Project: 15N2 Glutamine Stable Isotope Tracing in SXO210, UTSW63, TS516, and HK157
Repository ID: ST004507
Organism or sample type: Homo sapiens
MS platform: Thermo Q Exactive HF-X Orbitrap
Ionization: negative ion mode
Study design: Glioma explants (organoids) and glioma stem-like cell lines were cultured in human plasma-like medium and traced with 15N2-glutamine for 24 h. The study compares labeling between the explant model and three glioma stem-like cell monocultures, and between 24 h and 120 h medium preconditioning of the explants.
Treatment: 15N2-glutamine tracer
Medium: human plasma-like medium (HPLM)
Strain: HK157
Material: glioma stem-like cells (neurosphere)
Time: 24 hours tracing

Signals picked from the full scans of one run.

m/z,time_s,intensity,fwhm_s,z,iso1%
384.972,65,2.4e7,250,1,7
298.943,65,1.9e6,5,-,-
255.233,66,6.8e7,10,1,17
283.264,66,3.7e7,11,1,18
277.184,66,4.5e6,6,1,13
311.169,66,3.0e6,10,1,16
291.200,66,2.6e6,7,1,15
227.202,66,2.5e6,11,1,17
325.185,66,2.3e6,17,1,22
374.245,66,2.1e6,6,1,21
164.010,66,2.1e6,6,-,-
281.249,66,1.9e6,11,1,15
265.148,66,1.9e6,6,1,18
291.164,66,1.8e6,6,1,12
297.153,66,1.5e6,8,-,-
305.216,66,1.4e6,8,1,21
242.176,66,1.2e6,8,1,14
885.551,66,1.2e6,10,1,45
279.233,66,1.1e6,10,1,18
119.035,66,1.1e6,40,-,-
241.217,66,1.0e6,10,1,15
305.179,66,9.5e5,7,1,15
339.200,66,9.4e5,16,-,-
205.160,66,8.5e5,7,1,13
124.999,70,1.1e7,5,-,-
94.981,70,5.5e6,8,-,-
101.061,70,3.2e6,40,1,4
199.170,71,6.2e6,11,1,12
105.960,71,1.7e6,7,-,-
141.017,71,1.3e6,16,-,-
135.945,73,2.4e6,10,-,-
229.048,73,2.2e6,10,-,-
171.139,73,1.3e6,6,1,11
185.155,73,8.4e5,10,1,14
73.029,74,3.1e6,11,-,-
76.970,74,9.1e5,14,-,-
124.999,75,1.3e7,9,-,-
94.981,75,7.5e6,6,-,-
212.021,75,3.9e6,14,-,-
94.981,77,9.8e6,11,-,-
